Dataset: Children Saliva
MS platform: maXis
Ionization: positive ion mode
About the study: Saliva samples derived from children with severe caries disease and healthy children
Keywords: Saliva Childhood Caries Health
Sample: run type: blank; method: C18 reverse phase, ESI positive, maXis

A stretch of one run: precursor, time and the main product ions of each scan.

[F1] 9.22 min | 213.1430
>30%	195.1316	213.1410
10-30%	127.0370	155.1220	199.0963

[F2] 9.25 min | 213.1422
>30%	213.1436
10-30%	129.0484	170.1355	179.0962	195.1250	196.1358
<10%	97.1031

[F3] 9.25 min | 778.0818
>30%	125.0684	163.1246	215.0807	229.0005	659.5970	694.0018	694.0548	736.0430	774.8622	778.0797
10-30%	210.9107	267.9931	340.3645	355.9610	429.9509	449.9475	541.9677	692.4807	693.9207	696.0084	705.4435	737.0656	760.5778	765.4216	774.6698	775.4320	775.5436	775.9097

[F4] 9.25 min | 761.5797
>30%	164.9852	179.0056	227.0877	239.0027	240.0028	241.0085	250.0719	252.9234	254.9949	292.0067	323.0916	341.1063	387.4163	433.3076	509.3042	510.2856	511.3002	602.4871	677.4802	678.4808	679.4912	758.5328	759.5682	759.6581
10-30%	117.0897	193.0776	601.4843	718.9877

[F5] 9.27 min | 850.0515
>30%	807.9957	850.0535
10-30%	319.9361	355.0682	563.9785	675.9956	809.0032
<10%	97.0654	101.9817	240.9682	255.2289	281.0522	300.0608	371.0846	373.0693	391.9197	416.1234	429.0839	431.9749	445.1164	479.9847	523.9479	543.9705	623.4135	641.4375	656.9595	826.5383	846.6666

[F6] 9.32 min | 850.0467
>30%	808.0022
10-30%	339.9402	675.9834	808.9967
<10%	77.0078	113.0564	117.0884	145.1331	206.9959	239.0025	271.9351	291.2167	310.2957	319.9398	403.9361	431.9685	482.9833	561.3599	562.0027	583.9612	587.4630	612.4002	626.3631	655.9785	656.0080	787.0057	829.6273	847.9122

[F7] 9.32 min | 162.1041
>30%	107.0729

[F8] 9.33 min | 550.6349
>30%	550.6278
10-30%	174.0651	253.2540	355.0853
<10%	194.9909	211.2447	282.2774	298.3458	367.1284	533.5228	548.3692

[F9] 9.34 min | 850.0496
>30%	807.9965	809.0011	850.0620
10-30%	117.0906	322.9448	675.9855	846.5854
<10%	212.9126	241.9965	248.9177	259.0114	298.0211	299.9305	328.9623	348.9959	368.9785	389.2492	400.0123	411.9355	447.1107	507.2838	543.9467	563.9700	565.9591	593.4005	777.5184	810.0076

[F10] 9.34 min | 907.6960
>30%	433.3003	601.4846	602.4734
10-30%	179.0058	180.9750	194.9911	196.9710	241.0000	267.0923	268.0883	307.2206	369.0396	475.3916	608.1640	678.4388	745.5786	843.2441
<10%	180.0064	213.0077	223.1183	299.0785	355.0728	395.1678	583.4025	603.4737	747.5994	890.6659	905.6425

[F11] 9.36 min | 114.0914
>30%	114.0915
<10%	113.0753	114.0311

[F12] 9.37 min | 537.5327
>30%	282.2786	537.5397
10-30%	101.0712	118.0815	123.1185	200.0108	256.9594	281.0710	283.2815	299.3081	321.1607	363.7892	382.3330	421.2319	443.3008
<10%	116.9712	301.3126	325.0914	337.0761	355.0742	359.8142	421.4615	493.4562	518.5210

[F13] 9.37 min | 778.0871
>30%	693.9997	736.0248	775.7332	778.0854
10-30%	99.0796	227.9786	231.1158	256.9571	273.0271	283.0459	297.9330	309.1653	354.2520	368.9774	449.9608	524.3179	532.4053	548.4971	561.9771	602.4785	678.4694	679.4866	695.0035	697.5463	737.0466	759.7211	774.6022	775.6011

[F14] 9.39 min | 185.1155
>30%	185.1145
10-30%	161.9706	163.0134	168.1028

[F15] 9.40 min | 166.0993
>30%	124.0841	166.1012
10-30%	149.0678

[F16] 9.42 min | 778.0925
>30%	243.1179	693.9986
10-30%	144.0727	251.9994	257.0084	341.0098	388.0004	429.9502	541.9543	561.9763	599.9612	609.4009	633.6819	691.9535	694.9795	695.9966	736.0169	736.0520	737.4609	758.6061	773.6573	775.6776	778.0829
<10%	243.0647	409.7072	692.5457	709.8668	745.5427

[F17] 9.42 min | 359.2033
>30%	207.1000	359.2002

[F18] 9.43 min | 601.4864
>30%	179.0015	229.0058	601.4836
10-30%	164.9810	165.9827	180.9821	194.9991	197.0159	198.9907	267.0922	283.0467	283.0778
<10%	179.9986	181.9798	182.9746	213.0054	214.9928	238.0008	249.0825	265.0765	281.1070	351.1916	363.4021	419.2566	465.3479	497.3520	532.3940	599.5913

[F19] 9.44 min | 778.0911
>30%	693.9949
10-30%	161.1420	213.2030	224.9482	238.0733	252.9821	312.9442	359.2392	467.3753	468.1612	503.1153	695.0126	696.0014	719.4988	736.0804	765.4252	775.5798	775.6672
<10%	390.1823	391.9520	449.9489	581.9663	595.3816	606.5696	693.7812

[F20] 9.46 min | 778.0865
>30%	693.9939
10-30%	208.0325	236.9717	245.9378	270.0151	273.9980	281.0542	429.9523	439.9935	500.4088	541.9507	562.9795	590.5421	654.3469	693.9283	736.0278	738.0217	750.7249	774.6735	774.7126	774.7924	775.6571	775.8532	778.0875
<10%	397.4860	737.0474

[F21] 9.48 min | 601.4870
>30%	179.0004	214.9830	601.4904
10-30%	180.0030	194.9926	197.0128	210.9894	432.2907	517.4193
<10%	101.0571	143.0130	152.0806	164.9832	165.9875	196.9852	231.0273	263.1177	268.0820	281.1034	282.1053	301.1036	350.2043	434.2660	435.2719	521.9561	534.4257	599.3350	599.4064

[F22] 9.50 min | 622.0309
>30%	622.0293
10-30%	229.9225
<10%	188.0039	227.9256	245.9373	248.9050	267.9470	269.9382	286.9417	287.9476	289.9439	309.9453	393.9732	395.9714	413.9686	414.9720	415.9796	434.9769	437.9498	455.9804	477.9901	540.0099	541.9982	558.0240	570.0058	619.5665

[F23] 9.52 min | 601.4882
>30%	601.4838
10-30%	179.0002	180.0090	180.9954	194.9977	198.9899	229.0018	249.0871
<10%	97.0908	164.9850	196.9764	197.1850	211.0153	214.0101	215.0076	230.9779	267.0916	267.2688	293.1923	299.0847	390.2237	435.2713	447.3997	465.2941	473.9464	487.3926	544.2775	599.4596

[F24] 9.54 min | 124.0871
>30%	124.0866
<10%	105.9530

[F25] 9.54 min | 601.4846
>30%	179.0047	210.9872	601.4904
10-30%	180.9822	194.9924	198.0150	213.0069	214.0065	265.0725
<10%	162.9694	164.9801	165.8351	180.9995	193.9764	196.9693	230.9843	236.0177	255.0411	264.0931	267.0826	281.0963	417.2611	458.2947	597.9007

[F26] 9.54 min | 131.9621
>30%	121.9650	131.9616
10-30%	103.9563

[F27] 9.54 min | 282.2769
>30%	123.1140	137.0597	137.1304	153.1626	177.1140	208.8850	217.1618	217.9996	241.2694

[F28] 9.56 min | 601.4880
>30%	164.9852	179.0001	601.4791
10-30%	124.0911	173.1576	181.0036	210.9840	215.0025	237.0298	237.9992	257.0673	267.2340	269.0668	281.1010
<10%	180.9385	180.9753	214.9806	228.9919	264.0913	283.0997	437.2743	598.3218

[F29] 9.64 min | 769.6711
>30%	769.6728
10-30%	179.0046
<10%	164.9848	178.9638	180.0006	180.9945	181.9745	194.9964	196.0207	197.0064	197.9740	210.9873	217.0146	220.0327	230.9950	249.0755	263.0996	264.0851	267.0823	281.1065	301.0980	343.1554	417.2291	519.3789	523.3191	746.5704	755.6761	767.7562

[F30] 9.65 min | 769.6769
>30%	769.6738
10-30%	197.0140
<10%	97.0639	164.9873	179.0016	180.9773	182.9726	194.9886	197.9794	208.0121	209.1533	210.9948	231.0300	249.0824	267.0899	271.9872	281.1145	436.2700	437.3578	449.2939	466.3344	566.5447	645.5938	682.5387	748.7531	766.8138	767.5195	767.6786
